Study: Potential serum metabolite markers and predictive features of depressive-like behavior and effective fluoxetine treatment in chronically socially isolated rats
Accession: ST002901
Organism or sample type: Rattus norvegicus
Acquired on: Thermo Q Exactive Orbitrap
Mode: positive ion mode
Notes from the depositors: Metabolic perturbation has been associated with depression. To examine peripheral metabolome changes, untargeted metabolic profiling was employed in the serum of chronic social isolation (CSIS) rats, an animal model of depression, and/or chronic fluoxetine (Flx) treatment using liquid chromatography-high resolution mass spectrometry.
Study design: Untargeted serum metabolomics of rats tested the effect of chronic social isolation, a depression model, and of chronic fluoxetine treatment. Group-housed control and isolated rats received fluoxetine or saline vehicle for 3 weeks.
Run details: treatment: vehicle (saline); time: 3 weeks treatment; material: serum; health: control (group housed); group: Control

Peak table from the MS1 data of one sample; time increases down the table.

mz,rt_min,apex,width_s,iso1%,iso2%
182.9847,2.25,8.4e4,53,-,-
564.3575,2.31,9.0e5,16,38,-
141.1018,2.36,1.2e5,29,-,-
145.0967,2.36,9.7e4,13,-,-
67.0291,2.36,3.3e4,33,-,-
60.0445,2.42,6.0e5,23,-,-
231.1332,2.42,2.4e5,10,-,-
198.0756,2.42,1.5e5,33,-,-
134.0809,2.42,1.2e5,13,-,-
125.0706,2.42,1.0e5,10,-,-
309.0988,2.42,6.5e4,10,-,-
158.0808,2.42,5.4e4,17,-,-
209.0915,2.42,4.0e4,23,-,-
168.1014,2.42,2.9e4,40,-,-
116.0703,2.47,9.5e5,50,5,-
110.0598,2.47,8.1e5,10,-,-
190.0164,2.47,6.8e5,10,-,-
648.3785,2.47,5.8e5,17,30,-
217.1178,2.47,5.4e5,13,-,-
386.1352,2.47,3.2e5,27,22,31
440.1933,2.47,2.9e5,13,-,-
261.1436,2.47,2.6e5,10,-,-
238.1065,2.47,2.5e5,10,-,-
146.0808,2.47,2.2e5,13,-,-
351.0157,2.47,2.1e5,13,-,-
167.0732,2.47,1.7e5,17,-,-
223.1436,2.47,1.3e5,13,-,-
510.2684,2.47,1.2e5,13,-,-
241.1536,2.47,8.8e4,13,-,-
329.0248,2.47,5.2e4,13,-,-
169.0967,2.47,5.0e4,13,-,-
100.0390,2.47,4.2e4,40,-,-
147.0913,2.47,4.2e4,17,-,-
172.0963,2.47,2.5e4,17,-,-
281.1486,2.53,1.9e5,13,-,-
96.0441,2.53,1.2e5,10,-,-
202.1069,2.53,7.3e4,23,-,-
126.0546,2.53,5.3e4,17,-,-
608.3834,2.58,5.7e5,17,31,-
307.0736,2.58,2.4e5,14,-,-
161.0917,2.58,7.2e4,10,-,-
162.0758,2.58,6.8e4,17,-,-
245.1123,2.58,5.4e4,20,-,-
151.0749,2.58,5.3e4,17,-,-
627.5324,2.58,5.1e4,40,-,-
138.0910,2.58,3.5e4,33,-,-
887.5579,2.58,2.8e4,23,-,-
88.0391,2.64,5.8e5,40,-,-
331.9857,2.64,4.9e5,13,-,-
329.9879,2.64,3.7e5,13,-,-
267.0966,2.64,2.4e5,13,-,-
168.0764,2.64,1.3e5,17,-,-
626.4604,2.64,1.3e5,13,-,-
333.9828,2.64,1.1e5,13,-,-
141.1131,2.64,4.8e4,37,-,-
158.1171,2.64,4.6e4,17,-,-
252.0526,2.64,4.6e4,17,-,-
183.0760,2.64,4.2e4,20,-,-
85.0394,2.64,4.2e4,20,-,-
244.1173,2.64,3.6e4,30,-,-
125.1070,2.64,2.3e4,30,-,-
104.1067,2.70,1.7e6,17,6,-
373.1333,2.70,6.5e5,13,-,-
132.0474,2.70,5.7e5,13,-,-
74.0963,2.70,5.3e5,154,-,-
90.0369,2.70,4.2e5,13,-,-
108.0474,2.70,4.2e5,13,-,-
195.1222,2.70,2.3e5,20,11,-
429.3713,2.70,2.2e5,37,29,-
375.1300,2.70,2.0e5,13,-,-
102.0911,2.70,1.8e5,69,-,-
578.3363,2.70,1.2e5,37,30,-
212.1486,2.70,1.2e5,17,-,-
206.1017,2.70,1.1e5,30,-,-
139.0495,2.70,1.0e5,10,-,-
601.2639,2.70,8.1e4,13,-,-
88.1117,2.70,6.7e4,33,-,-
249.1049,2.70,6.0e4,10,-,-
368.4238,2.70,5.2e4,37,-,-
81.0471,2.70,4.5e4,24,-,-
398.0986,2.70,4.3e4,13,-,-
106.0523,2.70,3.8e4,33,-,-
151.0961,2.70,3.8e4,33,-,-
294.2265,2.70,3.3e4,23,-,-
60.0809,2.70,3.2e4,27,-,-
189.0799,2.70,3.0e4,30,-,-
145.9789,2.70,3.0e4,27,-,-
199.1799,2.70,2.9e4,27,-,-
87.0996,2.70,2.4e4,20,-,-
80.0367,2.70,2.1e4,23,-,-
147.0760,2.75,1.2e6,13,-,-
251.0840,2.75,8.9e5,13,-,-
83.0625,2.75,5.2e5,56,-,-
598.4293,2.75,4.5e5,17,38,-
242.0748,2.75,3.4e5,23,16,-
255.1330,2.75,3.1e5,17,-,-
144.0652,2.75,2.8e5,27,-,-
127.0386,2.75,2.5e5,17,-,-
172.0397,2.75,2.0e5,13,-,-
210.1482,2.75,1.8e5,20,-,-
241.0812,2.75,1.6e5,23,-,-
384.1193,2.75,1.6e5,13,-,-
405.3710,2.75,1.5e5,13,-,-
264.1433,2.75,1.2e5,33,-,-
195.0566,2.75,9.2e4,20,-,-
424.1119,2.75,8.6e4,17,-,-
152.0702,2.75,7.8e4,23,-,-
166.0858,2.75,6.7e4,33,-,-
652.4755,2.75,6.3e4,13,-,-
100.5311,2.75,6.0e4,13,-,-
255.1119,2.75,5.7e4,13,-,-
386.1167,2.75,5.7e4,13,-,-
447.3814,2.75,3.4e4,20,-,-
123.0802,2.75,3.2e4,27,-,-
382.1038,2.75,3.0e4,17,-,-
137.0454,2.75,2.8e4,27,-,-
168.1226,2.75,2.2e4,27,-,-
175.1306,2.75,2.0e4,23,-,-
163.0498,2.81,9.6e5,13,-,-
140.0339,2.81,5.2e5,13,-,-
692.4039,2.81,3.9e5,20,33,-
245.0945,2.81,3.3e5,17,12,-
249.0897,2.81,2.1e5,13,-,-
181.0966,2.81,1.9e5,17,-,-
147.0549,2.81,1.1e5,13,-,-
301.1748,2.81,1.0e5,13,-,-
228.1951,2.81,1.0e5,30,-,-
229.1176,2.81,9.5e4,23,-,-
173.0845,2.81,9.0e4,20,-,-
87.0550,2.81,8.3e4,17,-,-
402.1520,2.81,7.2e4,13,-,-
182.0807,2.81,6.6e4,13,-,-
220.1176,2.81,5.3e4,17,-,-
384.3458,2.81,4.9e4,33,-,-
338.3408,2.81,4.6e4,23,-,-
246.1328,2.81,4.1e4,17,-,-
111.0550,2.81,4.0e4,33,-,-
186.0757,2.81,3.8e4,27,-,-
128.1066,2.81,3.4e4,40,-,-
241.1176,2.81,2.4e4,17,-,-
132.1016,2.86,5.7e5,111,-,-
276.1256,2.86,2.8e5,13,-,-
168.0650,2.86,1.8e5,13,-,-
558.3115,2.86,1.7e5,13,-,-
570.3980,2.86,1.4e5,13,-,-
140.0702,2.86,9.2e4,36,-,-
103.9549,2.86,9.1e4,40,-,-
204.0861,2.86,8.4e4,13,-,-
176.0913,2.86,7.4e4,16,-,-
174.0757,2.86,6.1e4,16,-,-
100.1118,2.86,4.1e4,37,-,-
209.1168,2.86,3.6e4,13,-,-
267.1708,2.86,3.5e4,30,-,-
122.0841,2.86,2.8e4,30,-,-
466.3147,2.92,1.7e6,13,27,-
483.3413,2.92,1.0e6,13,28,-
308.2208,2.92,7.9e5,23,19,-
213.1227,2.92,7.2e5,13,-,-
171.0759,2.92,5.8e5,13,-,-
652.4091,2.92,5.5e5,13,35,-
146.0597,2.92,5.4e5,10,-,-
342.3354,2.92,5.3e5,52,-,-
414.1298,2.92,5.0e5,13,20,34
175.1072,2.92,4.7e5,10,-,-
148.0388,2.92,4.5e5,13,-,-
208.0963,2.92,4.0e5,16,-,-
154.0858,2.92,3.7e5,13,-,-
84.0441,2.92,3.4e5,16,-,-
98.0598,2.92,3.4e5,128,-,-
148.0752,2.92,3.0e5,10,-,-
159.0761,2.92,3.0e5,10,-,-
170.1170,2.92,2.9e5,20,-,-
370.3666,2.92,2.3e5,36,21,-
366.3352,2.92,2.1e5,49,-,-
207.0757,2.92,2.0e5,10,-,-
70.0651,2.92,1.6e5,13,-,-
655.2738,2.92,1.5e5,13,-,-
292.0475,2.92,1.4e5,10,-,-
622.3620,2.92,1.3e5,23,46,-
112.0503,2.92,1.2e5,16,-,-
110.0598,2.92,9.7e4,10,-,-
178.0493,2.92,7.8e4,16,-,-
158.0807,2.92,7.4e4,10,-,-
138.0546,2.92,7.1e4,10,-,-
188.0913,2.92,6.2e4,23,-,-
212.0911,2.92,5.9e4,13,-,-
142.0859,2.92,4.3e4,20,-,-
876.5557,2.92,3.7e4,33,-,-
71.0126,2.92,3.1e4,40,-,-
181.0586,2.97,1.4e6,10,-,-
163.0576,2.97,8.9e5,13,-,-
116.0525,2.97,7.1e5,13,-,-
126.0178,2.97,5.9e5,16,-,-
145.0314,2.97,4.9e5,13,-,-
84.0805,2.97,2.4e5,124,-,-
83.0644,2.97,2.2e5,32,-,-
153.0691,2.97,2.2e5,13,-,-
283.1102,2.97,2.1e5,13,-,-
284.3303,2.97,1.4e5,26,-,-
83.0670,2.97,9.9e4,33,-,-
237.1051,3.02,8.3e5,13,-,-
454.2090,3.02,7.4e5,13,-,-
168.0608,3.02,5.0e5,13,-,-
167.0684,3.02,3.7e5,10,-,-
165.0617,3.02,3.3e5,13,-,-
118.1223,3.02,1.2e5,29,-,-
132.0553,3.02,8.0e4,53,-,-
554.1530,3.08,1.1e6,13,-,-
357.1564,3.08,5.8e5,13,-,-
556.1486,3.08,3.7e5,13,-,-
101.0367,3.08,1.0e5,19,-,-
641.2185,3.08,1.0e5,13,-,-
416.1093,3.13,4.5e5,26,24,39
238.0602,3.13,3.9e5,23,-,-
736.4286,3.13,2.2e5,16,-,-
77.0375,3.13,1.1e5,23,-,-
151.0305,3.18,1.3e6,19,15,19
115.0539,3.18,1.1e6,23,-,-
60.0230,3.18,9.5e5,19,-,-
239.0893,3.18,9.3e5,19,-,-
475.1901,3.18,8.6e5,19,31,63
129.0696,3.18,8.2e5,19,-,-
84.0572,3.18,7.8e5,62,-,-
140.0259,3.18,7.7e5,19,-,-
153.0695,3.18,7.6e5,13,15,-
116.0611,3.18,7.4e5,19,-,-
141.0098,3.18,6.6e5,19,-,-
154.0773,3.18,5.9e5,19,-,-
83.0628,3.18,5.9e5,32,-,-
168.0804,3.18,4.9e5,23,-,-
144.0930,3.18,4.9e5,16,-,-
138.9943,3.18,4.7e5,19,-,-
130.0774,3.18,3.5e5,19,-,-
172.0879,3.18,3.4e5,19,-,-
143.0852,3.18,3.2e5,23,-,-
142.0229,3.18,2.7e5,19,-,-
237.0910,3.18,2.7e5,16,-,-
118.0648,3.18,2.6e5,23,-,-
248.0830,3.18,2.6e5,23,-,-
141.0695,3.18,2.3e5,26,-,-
143.0069,3.18,2.0e5,19,-,-
149.0147,3.18,1.8e5,26,-,-
144.0565,3.18,1.6e5,23,-,-
185.1197,3.18,1.5e5,19,-,-
60.2738,3.18,1.5e5,16,-,-
91.0527,3.18,1.1e5,16,-,-
83.0677,3.18,1.1e5,36,-,-
83.0806,3.18,8.9e4,26,-,-
238.0791,3.24,1.6e6,19,-,-
721.2099,3.24,1.1e6,16,37,81
238.0556,3.24,8.1e5,19,-,-
115.0531,3.24,7.6e5,26,-,-
308.2206,3.24,6.1e5,16,-,-
60.0445,3.24,5.6e5,23,-,-
719.1924,3.24,2.9e5,13,-,-
240.1367,3.24,2.9e5,19,-,-
137.0140,3.24,2.7e5,19,-,-
278.1746,3.24,2.4e5,23,-,-
91.9500,3.24,2.0e5,29,-,-
114.0102,3.24,1.9e5,19,-,-
130.0730,3.24,1.6e5,19,-,-
182.0363,3.24,1.5e5,23,-,-
67.0534,3.24,1.4e5,23,-,-
495.6516,3.24,1.2e5,29,-,-
110.0197,3.24,8.3e4,29,-,-
142.0729,3.24,7.9e4,19,-,-
267.1152,3.29,1.6e6,10,-,-
83.0581,3.29,6.9e5,32,-,-
264.0534,3.29,4.4e5,16,-,-
696.4337,3.29,1.9e5,26,-,-
180.1380,3.29,1.3e5,13,-,-
137.0455,3.35,5.1e5,13,-,-
142.0774,3.35,2.1e5,19,-,-
375.2088,3.35,1.7e5,16,-,-
666.3876,3.35,1.5e5,32,-,-
223.0514,3.40,1.4e6,10,-,-
205.0411,3.40,6.0e5,13,-,-
177.0461,3.40,5.0e5,26,-,-
60.0446,3.40,4.6e5,19,-,-
152.0702,3.40,2.4e5,10,-,-
179.0253,3.40,1.7e5,23,-,-
350.2677,3.40,9.5e4,13,-,-
640.4400,3.45,9.5e5,16,44,-
280.0474,3.45,4.6e5,13,-,-
120.0653,3.45,4.1e5,16,-,-
227.1020,3.45,4.0e5,23,-,-
170.1171,3.45,3.4e5,16,-,-
335.0208,3.45,3.4e5,13,-,-
61.0442,3.45,3.4e5,16,-,-
363.0665,3.45,2.4e5,13,-,-
414.1298,3.45,1.7e5,26,-,-
250.4584,3.45,1.3e5,16,-,-
127.0498,3.45,1.3e5,16,-,-
208.0965,3.45,9.3e4,23,-,-
284.3302,3.51,8.6e5,13,-,-
253.0480,3.51,3.6e5,23,-,-
283.1100,3.51,2.6e5,22,-,-
228.1952,3.51,1.2e5,16,-,-
154.9898,3.51,7.6e4,19,-,-
79.0501,3.51,7.2e4,16,-,-
103.0630,3.56,1.1e6,16,-,-
128.0617,3.56,8.2e5,16,15,-
191.0431,3.56,5.7e5,16,-,-
138.9942,3.56,5.4e5,10,-,-
141.0098,3.56,5.3e5,16,-,-
153.0695,3.56,5.2e5,16,-,-
154.0774,3.56,4.4e5,13,-,-
115.0539,3.56,4.3e5,16,-,-
402.1298,3.56,3.9e5,36,-,-
224.0644,3.56,2.9e5,26,-,-
166.0490,3.56,2.8e5,19,-,-
270.3146,3.56,1.9e5,13,-,-
172.0878,3.56,1.9e5,13,-,-
250.0798,3.56,1.8e5,19,-,-
140.9913,3.56,1.4e5,19,-,-
404.1267,3.56,1.3e5,26,-,-
170.0960,3.56,9.6e4,19,-,-
194.1173,3.56,8.7e4,26,-,-
171.0801,3.56,5.5e4,19,-,-
201.9903,3.56,4.9e4,23,-,-
165.0098,3.61,1.5e6,16,-,-
165.0462,3.61,1.1e6,13,-,-
225.0808,3.61,9.7e5,13,-,-
665.1468,3.61,8.2e5,13,-,-
151.0305,3.61,7.5e5,13,-,-
667.1431,3.61,6.1e5,13,-,-
129.0696,3.61,5.4e5,13,-,-
167.0068,3.61,5.2e5,13,-,-
140.0258,3.61,4.1e5,13,-,-
248.0830,3.61,4.1e5,13,-,-
143.0853,3.61,3.0e5,13,-,-
153.0275,3.61,2.4e5,19,-,-
144.0931,3.61,2.2e5,13,-,-
130.0774,3.61,1.5e5,13,-,-
612.4088,3.61,9.2e4,16,-,-
780.4546,3.61,7.1e4,19,-,-
146.9800,3.67,1.6e6,29,-,-
121.0282,3.67,1.4e6,16,-,-
139.0499,3.67,7.4e5,16,-,-
196.0600,3.67,5.9e5,16,-,-
363.2088,3.67,5.4e5,13,-,-
151.0611,3.67,4.6e5,10,-,-
325.2266,3.67,2.9e5,13,-,-
103.9549,3.67,1.1e5,26,-,-
429.3710,3.67,1.0e5,26,-,-
389.2245,3.67,9.8e4,23,-,-
294.0631,3.72,3.4e5,16,-,-
244.0268,3.72,2.8e5,13,-,-
283.1028,3.72,2.1e5,13,-,-
116.1067,3.72,7.7e4,26,-,-
256.2991,3.78,1.4e6,13,-,-
144.0652,3.78,4.9e5,26,-,-
219.1737,3.78,3.6e5,29,-,-
150.0547,3.78,3.5e5,26,-,-
244.1902,3.78,1.8e5,36,-,-
130.0496,3.78,1.8e5,17,-,-
106.0524,3.78,6.7e4,36,-,-
64.0158,3.83,9.2e5,13,-,-
244.2629,3.83,4.9e5,16,-,-
105.0421,3.83,4.8e5,17,-,-
108.0679,3.83,4.3e5,146,-,-
269.0949,3.83,4.0e5,20,-,-
61.0517,3.83,2.9e5,17,-,-
149.0707,3.83,2.5e5,23,-,-
77.0371,3.83,2.5e5,16,-,-
103.9550,3.83,2.1e5,10,-,-
121.0880,3.83,1.7e5,13,-,-
101.0707,3.83,1.6e5,66,-,-
162.0547,3.83,1.5e5,26,-,-
554.3238,3.83,1.2e5,13,-,-
141.1019,3.83,6.0e4,53,-,-
152.0495,3.89,1.1e6,16,-,-
164.0525,3.89,9.2e5,13,-,-
147.0915,3.89,6.0e5,13,-,-
224.1036,3.89,3.4e5,26,-,-
220.1026,3.89,2.6e5,13,-,-
191.0628,3.89,2.1e5,26,-,-
126.0547,3.89,1.9e5,29,-,-
225.1057,3.89,1.7e5,13,-,-
79.0415,3.89,6.5e4,20,-,-
257.1123,3.94,6.2e5,16,-,-
112.0503,3.94,5.9e5,16,-,-
221.1378,3.94,2.4e5,13,-,-
83.0801,3.94,8.5e4,33,-,-
131.0726,3.94,7.7e4,30,-,-
154.0607,4.00,5.8e5,20,-,-
122.0962,4.00,2.4e5,33,-,-
83.0516,4.00,1.3e5,23,-,-
83.0696,4.00,9.4e4,33,-,-
82.0523,4.00,7.8e4,33,-,-
238.1185,4.05,8.1e5,13,-,-
60.0445,4.05,6.0e5,30,-,-
154.0773,4.05,4.9e5,13,-,-
130.0773,4.05,3.3e5,13,-,-
144.0929,4.05,2.5e5,13,-,-
118.0648,4.05,2.5e5,29,-,-
152.0615,4.05,1.8e5,13,-,-
182.0362,4.05,1.6e5,13,-,-
393.2199,4.05,1.2e5,13,-,-
60.2737,4.05,1.1e5,13,-,-
